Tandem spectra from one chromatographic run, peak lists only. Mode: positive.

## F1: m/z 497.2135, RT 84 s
495.3333,0.02
495.1232,0.03
480.2946,0.02
369.0868,0.03
366.1264,0.02
355.0963,0.02
347.1347,0.02
339.1044,0.04
338.1011,0.16
338.0298,0.04
337.1044,1.00
337.0293,0.11
294.9742,0.02
283.0099,0.02
265.1368,0.02
261.0919,0.04
254.1922,0.02
245.0784,0.03
240.0663,0.02
235.0903,0.03
182.9961,0.02
164.9235,0.02

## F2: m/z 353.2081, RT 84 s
351.2190,0.05
348.1009,0.02
335.0963,0.02
333.8478,0.05
289.0399,0.07
288.0726,0.04
239.0912,0.05
227.0134,0.03
219.2169,0.05
208.2079,0.02
195.0952,0.13
195.0716,0.07
194.0979,0.04
193.0960,1.00
193.0623,0.15
192.0200,0.02
190.1264,0.06
184.0990,0.06
183.0994,0.45
170.0825,0.05

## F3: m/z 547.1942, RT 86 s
425.0684,0.03
417.9780,0.02
389.0427,0.03
385.1497,0.02
369.1480,0.02
365.1464,0.05
341.2579,0.02
339.1204,0.03
339.0983,0.03
338.1070,0.20
337.1041,1.00
337.0350,0.08
309.1711,0.03
303.1060,0.02
285.0750,0.02
263.0491,0.03
261.1100,0.03
234.0795,0.03
233.0772,0.14
233.0543,0.07
217.0764,0.03
158.0862,0.04

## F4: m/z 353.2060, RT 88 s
351.1996,0.10
347.1899,0.03
309.2152,0.09
303.0862,0.04
252.1085,0.04
240.8468,0.03
235.0944,0.06
233.0652,0.06
195.1206,0.08
195.0571,0.06
194.0916,0.11
194.0692,0.08
193.0885,1.00
184.1061,0.07
183.0887,0.04
183.0671,0.08
178.0796,0.05
164.8615,0.07
99.0646,0.12

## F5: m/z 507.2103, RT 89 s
459.1483,0.05
457.3191,0.05
423.1892,0.04
395.1148,0.04
366.0400,0.04
365.1309,0.03
338.1031,0.36
337.1027,1.00
336.9923,0.05
335.1693,0.03
324.9962,0.04
313.2057,0.03
295.0373,0.04
267.0257,0.03
262.0234,0.04
261.0840,0.03
237.0593,0.04
197.0008,0.03
193.1053,0.11
183.0782,0.05
173.0221,0.05
160.9931,0.05

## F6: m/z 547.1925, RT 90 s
544.1490,0.03
507.2411,0.02
385.1245,0.02
379.1657,0.02
353.1976,0.02
339.2316,0.02
339.1239,0.02
339.0689,0.02
338.1086,0.14
338.0420,0.03
337.1737,0.02
337.1042,1.00
337.0337,0.11
336.9731,0.02
319.7644,0.02
233.0825,0.21
233.0583,0.10
217.0188,0.03
189.0509,0.03
184.1063,0.02
174.0409,0.03
138.9815,0.02

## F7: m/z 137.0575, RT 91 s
137.0556,1.00
96.0541,0.23

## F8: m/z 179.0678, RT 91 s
179.0669,1.00
162.0717,0.24
150.0095,0.25
137.0585,0.24
105.0347,0.20

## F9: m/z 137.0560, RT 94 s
137.0536,1.00
97.9949,0.27

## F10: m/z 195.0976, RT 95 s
195.1004,1.00
111.0606,0.02

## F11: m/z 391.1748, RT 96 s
374.8777,0.06
372.1526,0.08
350.8641,0.08
341.2410,0.08
335.1074,0.07
307.1454,0.08
275.1875,0.06
261.1183,0.08
246.0367,0.06
234.0822,0.07
233.0764,1.00
233.0453,0.18
233.0137,0.10
220.0546,0.10
183.0264,0.08
181.0827,0.08
181.0532,0.07
180.0911,0.06
178.9955,0.07
153.0535,0.08
149.0069,0.10
129.0883,0.08

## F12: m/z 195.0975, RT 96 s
190.9626,1.00
133.1017,0.94

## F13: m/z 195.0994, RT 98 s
195.1295,0.18
195.1004,0.38
195.0624,1.00
194.1193,0.20
194.0812,0.18

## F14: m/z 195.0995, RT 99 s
178.0976,0.47
143.1000,0.44
105.0327,1.00

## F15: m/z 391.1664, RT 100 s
371.9950,0.08
371.2252,0.02
363.1975,0.07
347.1314,0.05
321.0990,0.05
311.1717,0.05
305.8852,0.09
301.2828,0.03
295.0505,0.05
265.0460,0.07
263.0778,0.03
261.1243,0.07
250.1886,0.10
234.0863,0.04
233.0794,1.00
231.0138,0.07
218.1500,0.06
197.0099,0.09
181.0824,0.14
169.0376,0.05
149.0106,0.09
143.0943,0.07

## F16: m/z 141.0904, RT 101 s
141.0890,1.00
131.9781,0.23
113.0966,0.18
113.0826,0.17
99.0782,0.15
97.0568,0.14
96.9713,0.13

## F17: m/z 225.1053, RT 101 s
204.0714,1.00
203.0229,0.29
189.0889,0.46
165.0426,0.49
159.9700,0.62
136.0751,0.12
136.0440,0.54
125.0664,0.50
121.0655,0.46
105.0378,0.41
98.0289,0.47

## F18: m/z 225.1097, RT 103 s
225.1127,1.00
183.1010,0.06
181.1223,0.14
165.0560,0.08
160.0750,0.14
155.0737,0.10
109.1012,0.11
105.0164,0.11
95.0731,0.10

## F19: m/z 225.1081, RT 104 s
225.1056,1.00
209.1216,0.16
191.0990,0.06
181.2148,0.09
135.9095,0.18

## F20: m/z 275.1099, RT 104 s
275.1064,1.00
273.2130,0.14
259.1144,0.21
259.0784,0.25
258.0232,0.05
241.1447,0.10
236.1480,0.13
232.0984,0.23
228.1559,0.18
216.1297,0.17
203.0680,0.15
198.1358,0.20
197.0376,0.22
196.0692,0.21
188.0674,0.17
154.0846,0.29

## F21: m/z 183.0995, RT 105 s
183.0963,1.00
177.9770,0.17
166.0495,0.27
165.0932,0.04
165.0536,0.07
159.9650,0.13
159.9432,0.16
148.9785,0.10
138.0534,0.07
131.9794,0.07
125.0635,0.09
97.9710,0.09
85.1028,0.11

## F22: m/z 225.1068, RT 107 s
225.1056,1.00
212.9619,0.10
210.0669,0.09
209.1449,0.03
208.1324,0.14
207.0621,0.10
182.9763,0.08
176.9996,0.09
167.9845,0.10
165.0042,0.13
147.0785,0.09
127.0311,0.10
124.0523,0.08
109.1041,0.08
107.0540,0.15
105.0564,0.10

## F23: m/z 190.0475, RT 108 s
190.0447,1.00
173.0719,0.25
163.0546,0.10
162.0537,0.36
162.0333,0.10
161.9823,0.08
144.0533,0.17
130.0736,0.13
127.0820,0.18

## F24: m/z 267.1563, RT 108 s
264.0245,0.54
263.0595,0.40
251.1346,0.47
250.1336,0.44
249.1587,0.18
245.0471,1.00
222.1198,0.53
218.0819,0.46
217.2407,0.20
215.0229,0.54
210.1931,0.31
191.0958,0.65
181.0787,0.53
179.1035,0.78
167.0666,0.45
149.1044,0.71
143.0798,0.61

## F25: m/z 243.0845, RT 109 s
243.0815,1.00
238.0715,0.10
226.1799,0.07
226.0827,0.23
225.1570,0.11
225.0700,0.21
208.0692,0.22
207.0659,0.26
193.0446,0.14
190.9043,0.11
182.0561,0.13
181.0509,0.38
178.1452,0.16
173.0853,0.16
173.0633,0.08
155.0687,0.47
155.0401,0.18
140.0392,0.29

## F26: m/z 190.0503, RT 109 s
190.0471,0.97
166.9826,0.12
162.0502,1.00
162.0187,0.10
111.0763,0.13

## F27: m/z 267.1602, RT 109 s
265.1372,0.32
265.0335,0.39
263.1239,0.51
263.0264,0.56
261.0891,0.44
248.2452,0.83
245.0052,0.47
231.1243,0.44
205.1002,0.19
197.0165,1.00

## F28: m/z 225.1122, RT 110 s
223.0843,0.25
209.1574,0.42
206.9780,0.53
203.2373,0.14
191.1467,0.40
171.0318,0.20
167.0447,0.28
165.0727,0.27
155.0786,0.24
139.1184,0.52
137.0934,0.60
135.0766,0.43
126.0166,0.34
105.0321,1.00
85.0979,0.47

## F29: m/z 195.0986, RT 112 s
195.0961,1.00
166.1050,0.04
155.0634,0.11
137.0637,0.10
130.8276,0.12
105.0328,0.14

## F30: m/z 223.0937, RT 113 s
223.0936,1.00
213.9860,0.02
205.1410,0.03
189.1131,0.01
166.1288,0.02
164.0671,0.02
105.0336,0.02

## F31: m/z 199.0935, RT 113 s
199.0945,1.00
196.1201,0.07
183.0893,0.07
165.0709,0.07
163.0591,0.06
152.0732,0.08
105.0360,0.14

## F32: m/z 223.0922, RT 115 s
223.0911,1.00
206.0918,0.02
205.1960,0.03
205.1531,0.02
205.1242,0.03
205.0404,0.04
204.1482,0.03
199.0772,0.02
197.0132,0.02
174.9804,0.02
164.0722,0.02
148.1108,0.02
123.0803,0.03

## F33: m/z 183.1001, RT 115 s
183.0991,1.00
177.9821,0.03
167.0418,0.02
166.0954,0.05
165.0887,0.19
159.9612,0.06
155.9792,0.02
155.1039,0.05
149.1002,0.05
148.0755,0.04
141.9466,0.06
141.0982,0.02
137.0992,0.03
137.0441,0.03
126.0606,0.03
125.0579,0.08
123.0414,0.03
109.0596,0.03
99.0196,0.04
98.9650,0.06
95.0809,0.06
93.0633,0.02

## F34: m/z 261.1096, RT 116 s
259.1080,0.93
249.0303,0.49
245.0714,1.00
243.1731,0.74
242.1235,0.50
225.1484,0.94
224.1460,0.81
224.0251,0.87
220.0535,0.43
215.0381,0.59
174.0656,0.47
167.1065,0.88
164.9074,0.91
149.1052,0.72
129.0466,0.75
123.0778,0.62
87.0318,0.74

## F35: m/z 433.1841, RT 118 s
433.1880,0.04
423.7982,0.03
385.1673,0.03
374.2016,0.03
303.0954,0.04
303.0655,0.04
291.0862,0.06
275.1669,0.03
245.0393,0.03
235.0833,0.05
234.0762,0.12
234.0489,0.03
233.0783,1.00
233.0176,0.06
232.9941,0.04
227.0866,0.03
225.1107,0.09
225.0875,0.04
223.0931,0.22
193.0521,0.03
165.0565,0.03
164.1564,0.04

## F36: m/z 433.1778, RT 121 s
423.1087,0.05
389.1336,0.05
366.1312,0.05
291.0938,0.06
261.0977,0.05
238.0659,0.07
234.0798,0.16
234.0335,0.06
233.0762,1.00
225.1220,0.08
224.1011,0.12
223.0918,0.20
217.1391,0.06
216.1242,0.05
215.1421,0.10
201.1285,0.05
193.0788,0.05
187.1054,0.05
182.1158,0.06
173.1216,0.06
116.0676,0.06
99.9488,0.06

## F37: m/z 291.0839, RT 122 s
291.0819,0.97
289.2104,0.22
289.1405,0.35
259.1143,0.19
249.0569,0.20
246.0791,0.31
240.9780,0.22
213.0853,0.19
197.0793,0.23
187.1063,0.18
180.0897,0.28
179.0036,0.22
169.0320,0.28
165.0596,0.53
159.0483,0.23
151.0420,0.40
139.0429,1.00
137.0205,0.21
123.0437,0.69
115.0591,0.38
111.0803,0.32
94.0627,0.25

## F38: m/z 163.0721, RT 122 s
163.0704,1.00
105.0734,0.14
105.0302,0.28

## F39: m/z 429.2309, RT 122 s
429.2296,0.15
267.1631,0.09
265.1423,1.00
265.0756,0.09
261.1115,0.21
261.0894,0.09
251.0864,0.13
247.1353,0.12
245.0925,0.10
235.0843,0.11
233.0820,0.12
233.0453,0.15
229.0489,0.10
215.1400,0.32
215.0976,0.11
205.0625,0.09
175.0972,0.09
171.1060,0.09
167.0738,0.12
159.1123,0.12
158.0806,0.09
138.0999,0.14

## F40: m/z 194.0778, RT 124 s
194.0756,1.00
167.1079,0.04
163.9285,0.01

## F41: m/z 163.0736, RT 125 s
163.0701,1.00
140.9810,0.10
139.0208,0.12
105.1207,0.03
105.0352,0.26

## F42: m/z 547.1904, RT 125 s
545.2451,0.03
435.1246,0.03
391.0920,0.02
365.1192,0.05
339.1122,0.05
338.1039,0.21
337.1047,1.00
309.7497,0.03
303.0875,0.13
283.1385,0.02
236.0759,0.03
235.0990,0.03
233.0784,0.20
231.9724,0.02
225.0788,0.03
217.0503,0.02
216.0627,0.02
205.0499,0.03
204.1740,0.03
204.1521,0.02
149.0624,0.02
116.0693,0.02

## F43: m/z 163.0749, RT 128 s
105.0298,1.00

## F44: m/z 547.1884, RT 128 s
535.1256,0.02
453.9495,0.02
435.1329,0.03
407.1183,0.02
379.1485,0.03
365.1173,0.03
361.2223,0.02
339.0338,0.02
338.1131,0.10
337.1024,1.00
336.9892,0.03
336.8306,0.03
335.1853,0.03
303.0846,0.06
234.0967,0.03
233.0758,0.13
230.1148,0.02
205.1742,0.02
204.1512,0.07
203.1423,0.02
202.1452,0.08
194.0536,0.02

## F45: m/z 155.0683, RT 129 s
155.0676,1.00
137.1024,0.29
131.9729,0.15
127.0522,0.16
112.1119,0.34
112.0690,0.05
111.0655,0.18
109.0991,0.28

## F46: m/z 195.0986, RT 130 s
179.0438,1.00
112.0921,0.84
95.0889,1.00
92.0583,1.00

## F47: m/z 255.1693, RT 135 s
255.1707,1.00
239.1050,0.02
239.0850,0.02
238.1538,0.03
237.2231,0.02
237.1539,0.16
223.1353,0.02
220.1442,0.03
219.2109,0.02
219.1447,0.07
213.0688,0.02
206.1689,0.03
198.1478,0.02
197.0865,0.01
192.1504,0.04
163.0708,0.01
157.1143,0.02
141.1206,0.01
112.0757,0.02
105.0231,0.01
95.0827,0.02
83.0870,0.01

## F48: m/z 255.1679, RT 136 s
250.9151,0.47
239.0982,0.54
237.1512,1.00
237.0971,0.45
221.1179,0.58
219.2211,0.51
219.1409,0.69
219.1103,0.47
214.1886,0.59
213.0807,0.39
183.0986,0.38
182.0538,0.35
181.0524,0.38
177.0833,0.44
173.0753,0.35
167.0625,0.40
165.0861,0.40
163.0656,0.48
145.0098,0.69
133.0621,0.90
108.9505,0.43
105.0733,0.50

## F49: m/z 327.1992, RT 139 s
325.1639,1.00
311.2593,0.26
311.1600,0.30
311.0997,0.18
292.1167,0.17
280.1090,0.26
275.0960,0.18
269.0378,0.20
258.0833,0.17
249.2597,0.22
221.1181,0.21
210.1084,0.35
195.0870,0.28
193.0546,0.23
177.1071,0.32
177.0557,0.42
172.1169,0.19
163.0539,0.16
133.0860,0.87
112.0868,0.23
95.0460,0.21
89.0635,0.22

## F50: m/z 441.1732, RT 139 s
439.2080,0.15
341.0918,0.10
341.0612,0.10
313.0898,0.11
309.0886,0.10
272.1475,0.12
271.2060,0.10
270.0852,0.12
267.1039,0.10
263.1453,0.13
253.1027,0.10
245.0484,0.11
243.0222,0.12
234.0851,0.24
233.0760,1.00
233.0265,0.13
228.0468,0.10
225.0599,0.12
223.0938,0.14
215.1302,0.12
196.9803,0.10
168.0623,0.12

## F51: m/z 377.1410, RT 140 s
377.1432,1.00
375.2238,0.04
375.0913,0.03
362.1892,0.03
357.1574,0.03
351.1683,0.03
331.1411,0.05
320.3219,0.03
319.1246,0.17
293.1830,0.03
279.2742,0.02
275.1497,0.02
273.0621,0.03
265.1005,0.02
261.1286,0.04
233.0733,0.02
215.0215,0.02
213.0682,0.02
185.0891,0.03
160.0563,0.02
149.0601,0.11
110.0658,0.02

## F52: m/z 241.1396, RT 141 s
241.1394,1.00
239.1064,0.04
232.1054,0.04
224.1085,0.06
223.1254,0.05
223.0742,0.05
219.1909,0.09
211.0939,0.05
207.1031,0.06
207.0554,0.05
200.2081,0.07
197.1206,0.05
193.1280,0.05
183.1019,0.04
167.0810,0.05
165.0760,0.05
163.0253,0.08
161.0541,0.08
142.0894,0.05
107.0822,0.06
105.0320,0.06
93.0627,0.06

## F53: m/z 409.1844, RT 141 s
409.1807,1.00
407.1934,0.24
392.2124,0.06
391.1864,0.08
389.1877,0.06
361.1757,0.07
357.2321,0.09
339.2285,0.12
339.1960,0.11
252.1284,0.06
248.0310,0.07
237.1527,0.09
237.0390,0.06
236.1592,0.06
227.0656,0.06
195.0659,0.07
172.0797,0.08
165.0862,0.06
159.0486,0.06
129.1083,0.07
127.0873,0.06
101.0636,0.08

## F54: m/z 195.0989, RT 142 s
179.0624,0.62
176.9822,0.59
176.0810,0.41
155.0915,0.39
147.0732,0.39
135.0762,1.00
132.0021,0.19
123.0494,0.37

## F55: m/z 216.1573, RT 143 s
216.1536,1.00
197.1093,0.39
197.0059,0.21
181.0856,0.29
181.0667,0.23
178.9962,0.15
171.0880,0.13
170.1508,0.16
169.0742,0.08
151.1045,0.18
139.0769,0.18
130.0523,0.21
115.0783,0.17
107.0777,0.15
105.0322,0.14
96.0370,0.17

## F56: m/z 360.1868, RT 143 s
342.2105,0.11
341.2510,0.09
341.1729,0.08
327.0525,0.10
248.0548,0.10
233.0277,0.12
222.1524,0.09
221.1062,0.08
209.0497,0.10
206.0623,0.08
199.0028,0.10
197.1275,0.09
187.1036,0.13
182.0613,0.13
180.0605,0.11
174.0470,0.09
170.1032,0.13
164.0774,0.09
163.0733,1.00
163.0148,0.08
141.0920,0.10
105.0268,0.14

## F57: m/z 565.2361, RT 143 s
563.1429,0.10
435.1241,0.10
417.1490,0.11
416.1046,0.12
409.7224,0.09
400.1994,0.08
367.1467,0.08
365.1374,0.25
342.1695,0.11
338.1165,0.16
337.0995,0.70
325.1957,0.11
303.0699,0.21
286.0566,0.08
285.0554,0.11
267.1617,0.10
263.0811,0.10
253.1035,0.14
251.1269,1.00
247.0994,0.10
225.0342,0.08
167.0686,0.08

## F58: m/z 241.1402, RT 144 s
241.1401,1.00
239.1317,0.05
239.0598,0.06
223.1334,0.08
217.0304,0.06
214.1801,0.05
207.1360,0.06
205.0854,0.06
199.0627,0.05
198.1455,0.06
195.0994,0.08
182.0902,0.06
151.0822,0.05
143.0513,0.08
137.0938,0.05
137.0637,0.07
135.0831,0.06
127.0787,0.10
123.0726,0.07
111.0636,0.05
105.0363,0.06
96.0926,0.11

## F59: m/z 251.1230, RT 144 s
251.1201,1.00
246.0913,0.12
241.0195,0.25
234.1413,0.13
233.1215,0.20
232.1242,0.16
225.9754,0.10
225.0420,0.11
217.0130,0.13
202.0804,0.16
191.1785,0.13
191.1572,0.19
191.1068,0.12
187.0671,0.39
181.0383,0.25
177.0548,0.16
163.0762,0.18
162.1060,0.15
155.0958,0.09
138.0962,0.11
127.0419,0.14
123.0812,0.20

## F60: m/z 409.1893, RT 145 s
407.1938,1.00
392.1065,0.22
391.1363,0.34
363.0810,0.31
311.1740,0.23
280.1793,0.21
265.1066,0.27
261.0639,0.23
249.0756,0.23
239.0946,0.25
235.0825,0.21
225.1095,0.36
223.1283,0.29
221.0505,0.23
215.0441,0.25
211.1013,0.24
209.0805,0.88
204.0476,0.24
170.0297,0.26
163.0339,0.22
146.0462,0.26
123.0807,0.27

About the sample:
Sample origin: Homo sapiens
Instrument: maXis
Sample: extract: 80% methanol; material: skin swab; method: reverse phase C18, positive ESI, maXis II; clinical group: deceased; treatment: decomposition of donor body outdoors
Study: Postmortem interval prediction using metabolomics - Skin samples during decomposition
